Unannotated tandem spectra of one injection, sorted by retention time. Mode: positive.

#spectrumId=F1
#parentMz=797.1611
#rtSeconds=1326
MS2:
797.1626:999,
797.4451:50,
797.5182:219

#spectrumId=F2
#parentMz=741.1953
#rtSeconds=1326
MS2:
73.0468:934,
147.0659:461,
149.0452:334,
207.0331:255,
221.0850:284,
265.0202:180,
281.0517:999,
282.0523:259,
299.0625:522,
326.9661:180,
341.0182:392,
355.0700:205,
359.0296:195,
415.0372:236

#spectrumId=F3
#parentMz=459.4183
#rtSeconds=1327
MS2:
457.3481:62,
457.4018:104,
459.4174:999

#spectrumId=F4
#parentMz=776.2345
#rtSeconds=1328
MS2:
73.0469:773,
207.0327:505,
223.0640:303,
225.0433:284,
265.0207:200,
266.9997:398,
281.0518:591,
299.0625:247,
341.0186:246,
355.0707:999,
356.0716:262,
357.0686:178,
371.1023:435,
429.0896:270

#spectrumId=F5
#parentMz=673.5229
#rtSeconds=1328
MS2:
122.0969:61,
123.0917:55,
124.0874:118,
607.4352:42,
673.5237:999

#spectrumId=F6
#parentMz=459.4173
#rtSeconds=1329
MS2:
160.0494:59,
457.3509:50,
457.4018:103,
459.4174:999

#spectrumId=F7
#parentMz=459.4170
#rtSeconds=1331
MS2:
160.0498:195,
209.0255:19,
457.3498:79,
457.4017:130,
459.4176:999

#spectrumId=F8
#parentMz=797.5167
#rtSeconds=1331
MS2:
495.2932:59,
797.5168:999

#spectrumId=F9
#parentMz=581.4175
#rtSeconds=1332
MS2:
271.1664:37,
311.2574:56,
581.4173:999

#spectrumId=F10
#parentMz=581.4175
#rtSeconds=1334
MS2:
89.0593:33,
133.0868:31,
177.1117:21,
237.1106:18,
271.1677:42,
283.1757:27,
311.2586:31,
327.1930:38,
507.4245:25,
581.4179:999

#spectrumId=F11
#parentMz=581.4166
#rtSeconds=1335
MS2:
89.0594:29,
133.0862:40,
271.1665:26,
327.1932:33,
507.4241:27,
581.4174:999

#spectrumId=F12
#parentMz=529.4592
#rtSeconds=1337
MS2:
293.1263:188,
527.4425:300,
529.4583:999

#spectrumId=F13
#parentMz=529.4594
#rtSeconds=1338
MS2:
191.1049:18,
275.1156:25,
293.1259:113,
527.4432:142,
529.4592:999

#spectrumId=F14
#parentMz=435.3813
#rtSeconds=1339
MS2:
433.3636:43,
435.3808:999

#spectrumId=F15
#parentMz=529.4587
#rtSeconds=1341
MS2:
191.1041:24,
275.1156:25,
293.1265:204,
294.1298:23,
311.1372:22,
527.4437:72,
529.4594:999

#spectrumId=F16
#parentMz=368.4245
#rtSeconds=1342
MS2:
368.4250:999

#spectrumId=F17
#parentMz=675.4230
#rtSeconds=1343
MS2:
675.4232:999

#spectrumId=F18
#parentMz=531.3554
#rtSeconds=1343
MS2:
191.1046:129,
253.1049:35,
275.1162:111,
293.1265:823,
294.1288:146,
311.1375:95,
529.4247:37,
529.4591:999,
531.3555:575

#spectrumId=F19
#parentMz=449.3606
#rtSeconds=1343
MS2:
195.1361:48,
447.3642:179,
449.3605:999

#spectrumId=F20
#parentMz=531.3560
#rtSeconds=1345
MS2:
191.1045:242,
253.1050:82,
275.1160:67,
293.1269:478,
294.1293:101,
311.1370:56,
529.4595:999,
531.3558:282

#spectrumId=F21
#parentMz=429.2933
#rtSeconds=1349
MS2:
69.0698:43,
90.9768:125,
158.9642:208,
163.1115:44,
165.0911:324,
205.1219:56,
226.9521:176,
233.1539:46,
324.2462:620,
325.2512:126,
393.3161:999,
394.3200:302,
395.3173:50,
429.2932:80

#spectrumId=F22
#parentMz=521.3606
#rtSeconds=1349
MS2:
335.1622:50,
391.2242:593,
392.2292:194,
432.2997:999,
433.3022:272,
434.3066:56,
519.4372:72

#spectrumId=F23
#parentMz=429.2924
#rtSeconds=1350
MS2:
90.9764:48,
158.9645:50,
165.0916:40,
226.9518:74,
323.2365:23,
324.2465:574,
325.2513:121,
393.3168:999,
394.3196:230,
395.3182:53,
429.2925:22

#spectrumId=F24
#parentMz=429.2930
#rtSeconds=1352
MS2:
90.9766:20,
158.9642:24,
226.9513:38,
323.2385:37,
324.2461:556,
325.2506:143,
393.3164:999,
394.3201:238,
395.3155:39

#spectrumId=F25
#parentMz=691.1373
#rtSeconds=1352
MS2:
225.0612:7,
357.0674:6,
691.1369:999

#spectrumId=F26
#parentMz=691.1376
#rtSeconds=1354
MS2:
223.0645:7,
225.0598:5,
355.0703:6,
357.0682:5,
691.1370:999

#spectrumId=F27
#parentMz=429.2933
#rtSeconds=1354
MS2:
90.9764:51,
158.9650:38,
226.9521:47,
323.2377:46,
324.2459:584,
325.2505:123,
393.3160:999,
394.3195:225,
395.3172:37

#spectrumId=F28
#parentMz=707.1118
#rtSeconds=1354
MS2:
707.1108:999,
707.1688:122,
707.4852:84

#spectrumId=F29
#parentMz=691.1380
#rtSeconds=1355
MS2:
207.0322:9,
357.0668:10,
689.5668:9,
691.1376:999

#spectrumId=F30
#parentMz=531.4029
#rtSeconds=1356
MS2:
124.0874:47,
191.1045:999,
192.1083:117,
209.1149:84,
253.1049:274,
254.1087:31,
389.2085:125,
390.2127:33,
529.4200:22,
529.4588:104

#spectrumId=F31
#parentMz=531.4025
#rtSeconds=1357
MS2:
124.0870:46,
191.1044:999,
192.1079:118,
209.1149:84,
253.1048:335,
254.1079:36,
389.2090:112,
390.2117:21,
529.4207:21,
529.4590:124

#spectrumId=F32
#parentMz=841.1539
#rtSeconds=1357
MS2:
773.5175:29,
841.1540:999

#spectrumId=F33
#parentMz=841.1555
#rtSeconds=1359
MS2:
226.9524:32,
841.1547:999

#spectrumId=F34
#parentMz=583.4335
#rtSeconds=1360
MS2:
581.4878:61,
583.4336:999

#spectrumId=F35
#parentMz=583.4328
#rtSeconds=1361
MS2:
583.4328:999

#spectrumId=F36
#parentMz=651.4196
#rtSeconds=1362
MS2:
90.9773:64,
583.4325:999,
584.4355:374,
585.4371:118,
649.4510:64

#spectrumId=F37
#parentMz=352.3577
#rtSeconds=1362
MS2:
86.0969:54,
352.3575:999

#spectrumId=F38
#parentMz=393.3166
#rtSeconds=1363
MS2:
323.2382:39,
324.2459:999,
325.2502:259,
326.2480:51,
393.3167:745

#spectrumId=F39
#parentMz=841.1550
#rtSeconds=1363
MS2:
226.9518:10,
841.1533:999

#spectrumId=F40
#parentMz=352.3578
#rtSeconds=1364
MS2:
69.0703:19,
86.0964:97,
352.3575:999

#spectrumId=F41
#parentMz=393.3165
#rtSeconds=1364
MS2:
141.0349:27,
323.2377:58,
324.2460:999,
325.2508:304,
326.2515:35,
393.3165:672

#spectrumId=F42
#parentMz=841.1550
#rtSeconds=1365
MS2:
226.9505:14,
841.1544:999

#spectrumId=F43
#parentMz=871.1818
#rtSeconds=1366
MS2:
871.1796:999,
871.5742:35

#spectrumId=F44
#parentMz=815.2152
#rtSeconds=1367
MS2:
73.0467:715,
147.0659:288,
149.0452:196,
207.0326:184,
221.0847:412,
266.9994:263,
281.0515:448,
282.0526:136,
299.0619:268,
341.0184:174,
355.0703:999,
356.0706:294,
357.0676:179,
415.0374:131

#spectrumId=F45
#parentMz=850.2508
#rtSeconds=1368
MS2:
73.0469:637,
207.0328:346,
223.0639:202,
225.0434:196,
265.0202:181,
266.9995:328,
281.0516:434,
299.0622:189,
341.0186:182,
355.0700:999,
356.0711:314,
357.0681:169,
371.1017:403,
429.0892:280

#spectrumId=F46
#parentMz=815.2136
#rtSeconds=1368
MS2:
73.0468:888,
147.0659:259,
149.0450:259,
207.0323:197,
221.0848:322,
239.0954:158,
265.0198:131,
266.9991:222,
281.0512:494,
282.0520:133,
299.0611:256,
355.0702:999,
356.0700:279,
357.0687:170

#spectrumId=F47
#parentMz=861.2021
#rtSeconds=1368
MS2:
858.2046:117,
859.2031:999,
861.2018:193

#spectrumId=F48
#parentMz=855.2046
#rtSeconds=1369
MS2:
73.0467:9,
281.0503:5,
355.0699:7,
356.0708:7,
357.0682:8,
855.2059:999

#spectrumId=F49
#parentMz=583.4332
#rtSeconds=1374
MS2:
105.0699:55,
583.4334:999

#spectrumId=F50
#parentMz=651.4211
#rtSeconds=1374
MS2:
90.9766:52,
583.4331:999,
584.4357:349,
585.4395:58,
596.3838:241,
597.3851:62,
649.4513:58

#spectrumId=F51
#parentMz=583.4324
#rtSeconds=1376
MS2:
109.0643:61,
119.0855:66,
205.1586:74,
327.1940:53,
583.4336:999

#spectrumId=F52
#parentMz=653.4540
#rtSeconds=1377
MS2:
90.9765:40,
541.3295:107,
553.3302:31,
583.4327:198,
584.4360:117,
585.4429:38,
596.3839:999,
597.3875:485,
598.3912:106,
653.4538:456

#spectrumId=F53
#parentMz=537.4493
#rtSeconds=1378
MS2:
281.2093:999,
282.2132:187,
535.4716:36,
537.4498:628

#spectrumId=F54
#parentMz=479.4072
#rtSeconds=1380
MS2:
195.1358:999,
196.1392:113,
223.1669:30,
479.4072:644

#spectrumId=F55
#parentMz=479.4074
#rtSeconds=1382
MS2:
195.1358:999,
196.1393:117,
479.4071:642

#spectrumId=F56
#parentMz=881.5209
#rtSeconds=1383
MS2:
431.1874:241,
433.2384:288,
445.2022:293,
447.2165:245,
459.2189:465,
460.2245:676,
461.2322:595,
505.2235:260,
533.2549:623,
534.2571:274,
593.2745:701,
863.5098:710,
864.5132:370,
881.5199:999

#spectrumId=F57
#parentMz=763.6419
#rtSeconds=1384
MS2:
324.2454:187,
325.2499:50,
393.3157:999,
394.3191:246,
395.3156:42

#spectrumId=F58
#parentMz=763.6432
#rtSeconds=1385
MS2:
324.2463:189,
325.2514:49,
393.3168:999,
394.3203:260,
395.3169:50

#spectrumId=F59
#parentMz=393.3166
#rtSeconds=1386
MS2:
123.1173:23,
124.1123:82,
136.0529:41,
323.2382:49,
324.2465:999,
325.2511:266,
326.2454:29,
368.3524:48,
393.3170:614

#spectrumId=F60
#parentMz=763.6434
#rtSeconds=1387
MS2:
324.2458:194,
325.2503:47,
393.3167:999,
394.3201:245,
395.3169:41

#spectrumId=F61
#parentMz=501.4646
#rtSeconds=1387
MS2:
130.1589:40,
499.4484:179,
501.4649:999

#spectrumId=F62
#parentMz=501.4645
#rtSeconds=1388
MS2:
130.1598:37,
499.4485:215,
501.4644:999

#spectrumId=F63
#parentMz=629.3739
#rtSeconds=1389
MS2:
559.4339:120,
560.4379:66,
627.5330:40,
629.3732:999

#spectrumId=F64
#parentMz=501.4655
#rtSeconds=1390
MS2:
226.9525:14,
499.4493:151,
501.4649:999

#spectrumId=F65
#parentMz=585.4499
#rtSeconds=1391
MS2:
331.1892:36,
585.4501:999

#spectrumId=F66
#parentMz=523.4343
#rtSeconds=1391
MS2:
267.1938:999,
268.1975:142,
523.4345:369

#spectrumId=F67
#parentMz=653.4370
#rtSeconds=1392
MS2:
90.9768:80,
585.4492:999,
586.4525:360,
587.4541:57,
594.3680:66,
595.3710:38

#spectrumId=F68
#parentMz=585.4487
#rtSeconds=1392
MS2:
585.4489:999,
585.4841:103

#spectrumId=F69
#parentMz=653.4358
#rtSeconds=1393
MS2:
90.9764:65,
585.4486:999,
586.4517:396,
587.4563:60,
594.3669:160,
595.3704:72,
596.3743:48,
651.4393:53

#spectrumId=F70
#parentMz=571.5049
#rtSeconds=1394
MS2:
389.2092:58,
569.4892:130,
571.5046:999

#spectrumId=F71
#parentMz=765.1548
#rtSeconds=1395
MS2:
90.9762:36,
226.9513:32,
765.1544:999

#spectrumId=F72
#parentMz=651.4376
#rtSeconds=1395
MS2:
90.9766:71,
101.0710:44,
585.4473:999,
586.4512:260,
594.3667:161,
595.3717:44,
651.4389:65

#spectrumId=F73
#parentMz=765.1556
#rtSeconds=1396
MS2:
223.0632:16,
763.5394:18,
765.1550:999

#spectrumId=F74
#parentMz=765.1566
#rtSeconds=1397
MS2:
763.5441:30,
765.1550:999

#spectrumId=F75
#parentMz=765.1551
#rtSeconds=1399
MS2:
763.5466:27,
765.1554:999

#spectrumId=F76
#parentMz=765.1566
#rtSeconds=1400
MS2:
763.5471:26,
765.1563:999

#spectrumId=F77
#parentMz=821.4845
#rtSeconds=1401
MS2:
417.2059:67,
419.2240:62,
431.1853:79,
433.2384:142,
445.2020:119,
446.2078:96,
447.2162:179,
448.2218:63,
459.2178:89,
460.2243:157,
461.2322:167,
473.2332:66,
819.5767:152,
821.4846:999

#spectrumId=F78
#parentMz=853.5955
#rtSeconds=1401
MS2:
91.0542:59,
851.5771:51,
853.5948:999

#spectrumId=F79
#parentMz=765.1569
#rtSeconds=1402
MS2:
73.0462:6,
224.0673:6,
356.0729:6,
357.0691:6,
763.5493:16,
765.1568:999

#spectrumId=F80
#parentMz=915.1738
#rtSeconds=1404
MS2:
551.2643:25,
915.1731:999

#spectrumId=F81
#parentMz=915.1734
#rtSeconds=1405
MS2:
551.2629:13,
915.1726:999

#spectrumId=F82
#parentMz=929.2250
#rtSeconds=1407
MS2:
929.2244:999

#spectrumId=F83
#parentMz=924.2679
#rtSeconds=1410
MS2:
73.0466:794,
207.0323:349,
223.0632:188,
225.0427:206,
266.9989:344,
281.0508:496,
299.0612:175,
341.0170:218,
355.0695:999,
356.0702:324,
357.0673:158,
371.1008:478,
372.1020:164,
429.0883:398

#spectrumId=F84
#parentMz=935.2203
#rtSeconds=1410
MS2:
932.2223:192,
933.2209:999,
935.2200:231

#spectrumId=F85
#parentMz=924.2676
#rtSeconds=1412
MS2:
73.0467:648,
207.0324:298,
223.0640:175,
225.0434:164,
265.0201:145,
266.9993:363,
281.0511:455,
299.0618:186,
341.0183:221,
355.0701:999,
356.0709:272,
371.1017:446,
372.1025:140,
429.0891:322

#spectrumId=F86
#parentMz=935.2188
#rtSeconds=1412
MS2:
932.2234:171,
933.2220:999,
935.2197:213

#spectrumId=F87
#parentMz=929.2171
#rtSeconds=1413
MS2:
73.0468:12,
281.0508:5,
355.0700:7,
356.0723:7,
357.0689:10,
371.1017:5,
929.2250:999

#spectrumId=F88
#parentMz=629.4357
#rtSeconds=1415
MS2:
90.9766:162,
561.4488:999,
562.4528:322,
563.4543:69,
627.5327:133

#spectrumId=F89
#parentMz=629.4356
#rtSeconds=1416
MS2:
90.9768:111,
561.4489:999,
562.4516:386,
563.4544:76,
627.5300:85

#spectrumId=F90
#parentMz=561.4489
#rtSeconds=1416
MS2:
559.4705:47,
559.5059:99,
561.4492:999

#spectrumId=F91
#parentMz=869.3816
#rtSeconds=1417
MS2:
265.9621:22,
869.3812:999

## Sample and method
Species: Pseudo-nitzschia multistriata
Acquired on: Bruker Daltonics maXis series
Medium: artificial sea water
Material: cell pellet endo-metabolites
Study: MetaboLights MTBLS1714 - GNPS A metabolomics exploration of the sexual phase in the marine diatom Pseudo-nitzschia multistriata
